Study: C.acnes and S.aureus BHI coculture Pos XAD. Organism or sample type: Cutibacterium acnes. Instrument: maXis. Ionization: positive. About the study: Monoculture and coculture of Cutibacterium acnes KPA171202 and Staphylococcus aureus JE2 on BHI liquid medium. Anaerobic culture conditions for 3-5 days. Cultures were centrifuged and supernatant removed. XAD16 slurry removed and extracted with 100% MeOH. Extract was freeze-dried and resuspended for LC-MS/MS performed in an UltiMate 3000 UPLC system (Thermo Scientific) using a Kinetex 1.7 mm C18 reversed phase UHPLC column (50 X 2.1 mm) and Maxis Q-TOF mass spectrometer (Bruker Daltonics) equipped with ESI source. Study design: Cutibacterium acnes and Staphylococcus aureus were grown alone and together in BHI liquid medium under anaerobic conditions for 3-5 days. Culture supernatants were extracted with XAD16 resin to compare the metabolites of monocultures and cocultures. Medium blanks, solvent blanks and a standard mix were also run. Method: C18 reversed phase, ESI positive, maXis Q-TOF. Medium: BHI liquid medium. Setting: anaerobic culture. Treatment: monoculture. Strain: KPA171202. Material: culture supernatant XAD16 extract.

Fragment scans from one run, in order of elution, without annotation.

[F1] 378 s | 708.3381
229.1546 999
241.0814 322
245.1152 263
440.2513 232
330.1282 209
259.0957 203
534.2181 160
212.1038 147
230.1561 146
244.1307 101
452.1827 99
302.1323 98
647.3082 89
230.1160 78
428.2094 76
441.2585 57
331.1332 54
133.0858 53

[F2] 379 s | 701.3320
229.1547 999
316.1130 203
534.2176 186
245.0780 176
440.2520 171
212.1035 162
230.1597 159
244.1307 105
245.1134 98
288.1183 97
227.0619 91
230.1138 80
185.0944 74
647.3075 73
326.2082 68
183.1485 62
441.2468 60
314.1479 58

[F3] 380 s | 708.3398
229.1552 999
259.0914 269
241.0839 268
244.1298 218
245.1142 207
534.2190 200
440.2451 186
212.1013 173
230.1546 172
375.1397 169
302.1387 153
230.1137 138
330.1302 117
133.0878 115
177.1117 112
427.1859 100
215.1401 99
211.1471 94

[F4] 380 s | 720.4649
244.1293 999
281.2235 378
253.2263 339
229.1546 324
245.1254 324
344.1801 301
227.1037 197
583.3217 191
638.3499 163
440.2518 154
230.1160 122
342.1778 121
147.0775 121
378.2747 119
477.3393 118
455.2639 116
229.1172 111
169.1366 109

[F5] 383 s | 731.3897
245.1136 999
229.1536 473
437.1994 307
583.3243 293
536.2690 277
169.1340 142
440.2486 137
537.2740 125
246.1182 124
409.2075 124
212.1027 122
244.1286 104
344.1794 101
227.1035 86
584.3253 84
635.3392 81
338.1321 77
215.1411 73

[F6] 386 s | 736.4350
406.1942 999
407.1970 213
307.1239 118
244.1280 53
229.1521 37

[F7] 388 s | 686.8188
229.1543 999
440.2482 291
212.1018 235
245.1128 194
230.1577 149
453.1617 141
534.2195 119
167.0821 99
215.1378 93
441.2499 93
230.1133 83
647.2963 79
583.3220 78
384.1391 77
183.1481 71
406.1933 70
185.0923 65
535.2238 64

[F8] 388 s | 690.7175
245.1137 999
229.1536 722
215.1391 215
212.1024 212
583.3259 200
638.3538 169
440.2542 159
342.1810 152
584.3243 143
230.1591 140
246.1148 140
406.1949 137
534.2153 118
133.0852 115
326.2068 105
302.1693 95
455.2662 90
244.1310 89

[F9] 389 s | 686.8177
229.1546 999
440.2497 285
212.1031 271
245.1126 152
534.2143 132
230.1595 128
453.1615 113
167.0813 105
647.3089 101
384.1395 100
244.1252 97
583.3199 83
185.0916 76
230.1142 74
441.2526 72
215.1385 67
314.1485 60
600.2233 60

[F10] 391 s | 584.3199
231.1237 999
183.1484 916
259.1187 578
211.1449 517
164.0470 202
260.1220 178
116.0700 167
229.1543 163
245.1262 135
197.1249 125
229.1185 120
342.1844 118
232.1293 116
217.1308 111
212.1508 99
155.0881 96
228.1075 94
227.1089 91

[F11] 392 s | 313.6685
273.1343 999
206.0558 301
274.1355 165
301.1304 141
178.0616 104
116.0726 77
183.1469 32
207.0576 31

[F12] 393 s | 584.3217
231.1238 999
259.1181 726
183.1482 710
211.1427 655
229.1531 507
116.0727 252
244.1250 224
242.1487 205
120.0809 202
164.0477 200
245.1273 170
230.1152 163
227.1055 132
197.1293 129
558.0190 128
232.1231 126
177.1137 122
326.2059 122

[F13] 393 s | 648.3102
648.3088 999
244.1282 338
551.2559 253
295.1134 203
229.1509 189
348.1892 153
438.1762 123
231.0983 106
505.2511 95
554.2423 95
120.0821 93
133.0898 92
462.2632 86
552.2768 83
251.1345 75
245.1219 75
201.1240 65
645.3007 64

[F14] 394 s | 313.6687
273.1343 999
206.0553 292
301.1298 199
116.0730 144
274.1369 144
178.0615 99
207.0601 80
205.0702 47
156.1003 42
255.1214 40
217.0708 39

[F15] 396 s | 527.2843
245.1149 999
229.1553 896
455.2636 363
342.1766 281
217.1296 222
133.0886 212
273.1364 204
120.0838 177
378.1969 167
275.1020 159
525.2676 158
227.1022 156
177.1172 154
427.2700 153
472.2878 147
170.0600 140
343.1898 140
183.1089 137

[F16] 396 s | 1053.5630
583.3215 999
245.1124 589
584.3256 346
827.4324 337
455.2658 290
342.1783 245
828.4320 177
456.2622 150
274.0963 145
324.1904 141
314.1846 133
568.3173 133
809.4562 130
681.3947 129
373.1726 127
215.1387 118
472.2859 116
326.2035 112

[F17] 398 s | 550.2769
230.1134 999
337.2229 375
359.1601 321
252.1331 287
365.2185 281
183.1481 248
155.0812 212
213.0880 165
229.1582 131
360.1632 108
231.1197 94
240.1673 91
338.2250 78
245.1303 66
366.2207 62
133.0623 56
217.1290 56
506.2189 54

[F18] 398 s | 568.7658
186.1240 999
284.1241 548
397.2050 373
201.1235 294
312.1546 270
369.2113 209
169.0969 171
214.1177 169
155.0818 129
141.1040 126
266.1502 124
496.2756 117
230.1122 100
285.1263 99
398.2120 99
127.0885 92
468.2835 91
187.1271 86

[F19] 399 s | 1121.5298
1121.5299 999
594.3253 236
365.2140 141
595.3270 122
583.3280 115
1104.5039 88
344.1812 86
230.1171 76
245.1084 63
337.2213 57
366.2239 57
1105.5106 56
373.1677 44
345.1874 43
440.2547 40
781.4473 40
244.1284 37
229.1523 36

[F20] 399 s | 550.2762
230.1126 999
337.2245 393
365.2193 266
183.1501 253
359.1569 210
252.1320 153
155.0827 150
213.0878 115
231.1174 114
229.1531 104
506.2324 99
338.2280 96
245.1277 75
240.1714 74
211.1410 73
234.1121 72
133.0873 61
177.1118 56

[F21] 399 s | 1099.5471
594.3259 999
365.2180 783
337.2222 514
230.1132 268
595.3273 260
366.2213 194
359.1610 153
596.3350 91
338.2287 88
506.2269 77
245.1144 76
252.1332 71
440.2514 69
870.4460 59
183.1492 58
583.3154 48
660.3039 46
227.1044 39

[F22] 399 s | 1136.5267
1136.5325 999
923.4122 987
825.4377 563
924.4121 514
397.2076 426
496.2763 399
1038.5463 312
284.1234 277
709.3849 242
826.4430 229
610.3162 227
229.1535 196
625.3210 159
710.3846 156
1039.5474 153
398.2096 145
344.1844 122
838.4336 114

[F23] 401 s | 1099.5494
365.2169 999
594.3205 772
337.2236 437
344.1828 374
595.3214 369
230.1129 304
229.1546 214
366.2179 204
245.1166 190
215.1387 176
440.2549 154
359.1672 152
244.1298 139
583.3149 125
183.1482 121
376.1868 119
211.1429 110
326.2069 107

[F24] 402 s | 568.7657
186.1243 999
284.1234 620
397.2084 387
201.1236 351
312.1554 241
214.1191 198
369.2132 181
169.0981 159
496.2765 143
141.1039 118
155.0820 112
330.1648 106
266.1485 102
285.1284 97
187.1273 87
468.2805 83
229.1194 79
398.2120 70

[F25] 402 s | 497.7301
116.0721 999
359.1184 532
136.0773 470
233.1287 421
244.0912 336
462.2632 307
337.2517 245
248.0884 241
261.1232 227
279.1339 191
185.0562 154
461.1660 146
120.0821 134
126.0209 130
391.1615 128
456.1706 127
478.1941 106
231.0596 104

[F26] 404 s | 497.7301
116.0719 999
136.0769 924
359.1168 709
233.1280 698
248.0895 544
337.2518 466
244.0947 453
462.2683 436
279.1311 305
227.1447 290
261.1245 267
126.0234 211
463.2639 200
342.0917 197
338.2585 197
185.0564 195
253.2241 188
461.1637 188

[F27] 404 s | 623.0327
623.0326 999
540.0054 991
477.9886 414
558.0195 323
393.9704 200
455.9865 195
475.9927 186
415.9725 133
413.9756 127
541.0053 127
331.9525 107
351.9582 105
457.9817 70
289.9441 53
353.9575 51
478.9907 50
269.9374 49
395.9697 46

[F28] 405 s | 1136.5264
923.4163 999
1136.5266 945
825.4352 650
924.4164 472
397.2072 371
496.2762 315
284.1234 246
610.3200 245
826.4412 244
1038.5491 236
709.3860 229
1039.5453 146
625.3158 131
925.4182 130
710.3959 105
497.2809 92
827.4401 91
369.2108 90

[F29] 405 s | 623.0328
623.0306 999
540.0046 995
477.9890 375
558.0152 328
475.9930 228
393.9700 225
455.9863 156
415.9725 154
413.9746 142
541.0063 142
331.9524 91
351.9604 79
559.0221 53
289.9432 51
478.9865 49
287.9471 45
373.9627 44
290.9261 43

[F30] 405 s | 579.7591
186.1239 999
214.1200 206
284.1245 196
229.1535 149
187.1267 138
397.2067 114
169.0958 111
141.1031 110
133.0880 104
201.1258 96
127.0899 85
312.1534 81
496.2762 72
208.1024 65
197.1274 52
565.3020 49
279.1317 48
155.0816 46

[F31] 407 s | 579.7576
186.1231 999
133.0867 151
284.1255 132
201.1239 126
169.0985 124
214.1181 108
177.1134 104
229.1548 102
187.1304 102
141.1018 95
397.2020 88
312.1549 74
369.2128 67
127.0890 64
208.1061 60
120.0843 49
155.0813 46
215.1321 46

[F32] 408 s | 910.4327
910.4326 999
797.3443 84
798.3520 59
229.1555 59
383.2286 33
462.2716 28
245.1113 27
215.1380 26
649.3265 25
230.1131 22
344.1783 22
244.1305 21
384.2311 19
230.1572 17
263.1389 16
440.2538 15
405.2140 15
428.2170 14

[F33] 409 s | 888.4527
383.2275 999
229.1548 602
359.1601 263
384.2296 186
286.1740 181
230.1570 93
155.0808 83
506.2313 80
360.1636 79
337.2213 68
365.2128 41
344.1827 40
244.1319 36
252.1337 35
183.1457 32

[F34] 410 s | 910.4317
910.4313 999
797.3499 76
229.1532 58
798.3516 58
649.3332 43
428.2112 39
244.1287 31
383.2316 30
405.2158 23
384.2332 21
583.3207 21
245.1193 21
183.1496 21
215.1362 19
230.1127 19
650.3342 18
462.2724 17
799.3438 15

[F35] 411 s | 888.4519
383.2269 999
229.1552 560
359.1599 298
286.1762 213
384.2348 156
230.1584 96
344.1821 87
155.0831 86
244.1259 85
287.1790 65
227.1026 59
230.1141 54
365.2210 50
245.1139 50
226.1156 46
360.1614 46
183.1490 43
274.0907 42

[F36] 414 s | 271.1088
243.0765 999
225.1029 689
195.0553 257
181.1349 235
167.0621 168
169.0761 160
244.0807 150
185.0708 121
226.1047 110
225.0619 105
229.0588 98
111.0568 90
213.0652 76
181.0781 69
168.0713 64
180.0795 64
197.1355 64
182.0937 61

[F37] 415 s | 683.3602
230.1138 999
355.1842 137
231.1168 113
213.0868 91
622.0259 55
327.1912 44
680.2903 40
244.1279 31

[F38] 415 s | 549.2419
229.1543 999
244.0929 341
241.0802 229
133.0866 208
244.1295 197
355.1252 192
369.1394 189
245.1136 154
216.0979 148
195.0775 139
213.0862 135
230.1569 127
183.1516 124
198.0822 121
374.1645 119
133.0617 115
177.1115 112
501.1926 96

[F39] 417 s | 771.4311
213.1237 999
363.1863 193
230.1131 141
229.1543 126
244.1269 98
214.1281 91
133.0871 76
320.1558 69
440.2529 64
355.2638 62
308.1985 60
638.3499 55
245.1298 49
409.2445 48
215.1354 46
270.1443 43
364.1897 43
203.1046 38

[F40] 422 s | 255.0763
227.0811 999
181.0755 686
209.0748 251
255.0771 81
212.1345 70
208.0528 60
134.0698 58
228.0891 58
179.0627 56
182.0954 56
197.1378 52
162.0985 50
197.0726 50
182.0766 50
210.0769 49
183.0310 48
107.0555 47
128.0578 47

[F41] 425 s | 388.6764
203.1027 999
197.1290 816
136.0768 633
225.1245 277
159.0776 251
340.1490 131
185.0900 96
204.1072 88
223.1420 87
188.0721 68
106.0496 64
383.1887 64
198.1294 62
187.0689 54
137.0827 53
366.1675 53
174.0581 52
277.1540 49

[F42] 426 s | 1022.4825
1022.4745 999
245.1141 597
924.5059 572
496.2806 435
583.3270 328
383.1889 301
397.2050 278
595.3430 233
468.2813 230
925.5078 230
229.1540 206
244.1309 194
342.1830 162
326.2043 152
284.1232 152
827.4404 138
826.4410 128
567.3481 127

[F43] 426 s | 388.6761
203.1030 999
197.1292 798
136.0774 733
159.0775 270
225.1226 198
198.1326 158
340.1466 137
185.0944 122
294.1447 84
204.1074 74
383.1881 68
137.0799 58
141.0700 56
366.1647 53
212.1434 52
261.1228 50
160.0816 48
188.0726 45

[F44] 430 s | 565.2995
230.1136 999
193.0973 606
226.1195 406
221.0924 287
468.2471 254
446.2022 152
339.2003 146
213.0871 127
559.2856 102
231.1173 102
222.0969 76
318.1463 67
227.1211 57
243.1360 54
229.1553 52
194.1041 49
198.1201 47
469.2471 45

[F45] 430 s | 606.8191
230.1129 999
337.2200 361
365.2162 330
136.0768 309
183.1497 218
245.1277 159
217.1339 150
252.1317 137
231.1186 129
344.1805 118
455.2635 110
583.3233 107
399.2015 103
280.1418 97
594.3404 97
133.0849 96
229.1576 95
366.2244 95

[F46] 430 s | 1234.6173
1234.6116 999
798.3322 252
203.1052 176
574.2530 174
594.3245 158
365.2140 151
595.3220 140
344.1777 102
440.2494 92
411.1714 90
411.2052 82
799.3311 81
596.3209 79
229.1537 76
245.1164 70
366.1683 63
428.2093 57
926.5121 56

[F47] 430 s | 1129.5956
688.3300 999
801.4170 641
559.2897 454
446.2039 443
900.4843 378
802.4145 344
689.3355 329
221.0936 248
468.2412 202
560.2902 194
901.4937 159
226.1178 135
344.1821 125
230.1140 122
329.1819 118
690.3393 96
447.2043 80
803.4250 75

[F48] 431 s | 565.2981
230.1136 999
193.0979 845
226.1191 481
221.0919 397
468.2453 252
446.2036 152
339.2029 142
213.0858 111
559.2864 108
318.1423 98
231.1149 90
194.1005 89
469.2467 84
222.0953 71
243.1340 65
227.1226 57
198.1240 49
197.1304 47

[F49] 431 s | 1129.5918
688.3320 999
801.4158 667
559.2833 458
446.2049 383
900.4877 367
689.3333 348
802.4159 330
230.1155 285
901.4871 266
221.0907 236
468.2474 214
344.1805 181
226.1193 167
560.2902 148
798.3246 135
581.3233 130
690.3301 117
583.3306 97

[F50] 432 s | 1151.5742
1151.5723 999
798.3271 249
245.1105 183
440.2475 180
827.4460 122
376.1889 115
574.2623 109
643.3198 108
203.1067 105
383.2267 101
344.1833 90
583.3273 89
411.1744 79
1134.5416 79
546.2649 77
229.1547 72
575.2493 68
584.3267 68

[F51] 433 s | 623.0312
540.0049 999
623.0333 952
477.9899 432
558.0172 363
475.9945 235
393.9712 199
455.9867 193
415.9729 136
413.9781 132
541.0061 118
351.9600 101
331.9547 80
228.1343 73
289.9442 62
457.9856 58
287.9477 58
329.9568 53
478.9871 53

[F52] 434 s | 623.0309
540.0065 999
623.0312 920
477.9884 428
558.0162 358
475.9920 247
393.9699 217
455.9868 187
413.9751 150
331.9522 113
415.9742 105
351.9605 87
541.0112 83
228.1324 79
289.9426 63
457.9837 57
353.9554 56
478.9824 53
333.9479 52

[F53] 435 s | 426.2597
215.1375 999
227.0860 145
216.1371 142
170.0562 92
209.0693 78
203.1018 69
280.1440 66
275.2697 63
133.0652 63
225.1576 60
110.0748 58
309.1756 54
112.0461 53
169.1291 52
346.1397 51
171.0600 50
115.0652 49
96.0861 48

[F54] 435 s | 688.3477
335.1510 999
363.1472 455
211.1436 391
183.1480 359
229.1538 213
336.1528 156
326.2092 120
460.1912 119
268.0714 107
116.0738 102
459.1832 92
686.2596 79
212.1478 75
217.0807 61
245.1098 55
170.0661 51
230.1515 49
120.0820 47

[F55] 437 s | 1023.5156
1023.5222 999
245.1138 70
910.4434 62
827.4160 57
583.3171 49
383.2247 38
496.2662 37
911.4285 37
244.1257 34
924.4968 30
828.4307 27
229.1529 25
560.2741 23
440.2463 23
781.4568 22
369.2125 22
376.1860 21
284.1294 20

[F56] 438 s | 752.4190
244.1295 999
315.2065 647
440.2476 452
511.3290 428
412.2612 256
229.1547 208
287.2130 171
231.0799 166
474.1654 161
359.1349 159
244.0928 157
201.1231 157
245.1322 142
456.1502 140
284.1623 114
512.3292 114
344.1789 111
215.1373 104

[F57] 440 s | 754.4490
244.1302 999
315.2072 673
287.2119 366
440.2500 213
174.1280 178
231.0810 168
188.1424 163
316.2111 131
412.2590 131
129.1054 129
245.1337 122
511.3298 117
286.1403 88
244.0983 84
169.1354 79
201.1244 75
227.1032 75
413.2679 75

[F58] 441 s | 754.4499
244.1292 999
315.2065 387
287.2117 359
231.0787 200
245.1312 157
412.2579 136
229.1543 131
174.1269 124
286.1382 123
201.1239 121
316.2097 118
440.2513 105
129.1035 97
474.1646 94
344.1821 88
169.1318 87
188.1440 84
229.1174 72

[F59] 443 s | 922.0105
922.0106 999
229.1551 182
244.1258 162
472.3019 120
245.1126 108
230.1105 107
245.1320 96
215.1366 77
344.1833 74
326.2043 69
440.2517 69
579.2921 63
919.3185 62
187.1080 54
331.1667 54
581.2766 54
261.1227 51
521.2728 50

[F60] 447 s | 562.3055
229.1544 999
560.2703 376
227.1026 331
199.1077 277
295.1642 256
261.1593 234
245.1292 232
455.2568 225
344.1808 217
217.1317 200
392.2145 167
247.1341 142
342.1763 138
209.0919 134
215.1394 127
230.1591 126
358.2034 124
120.0795 118
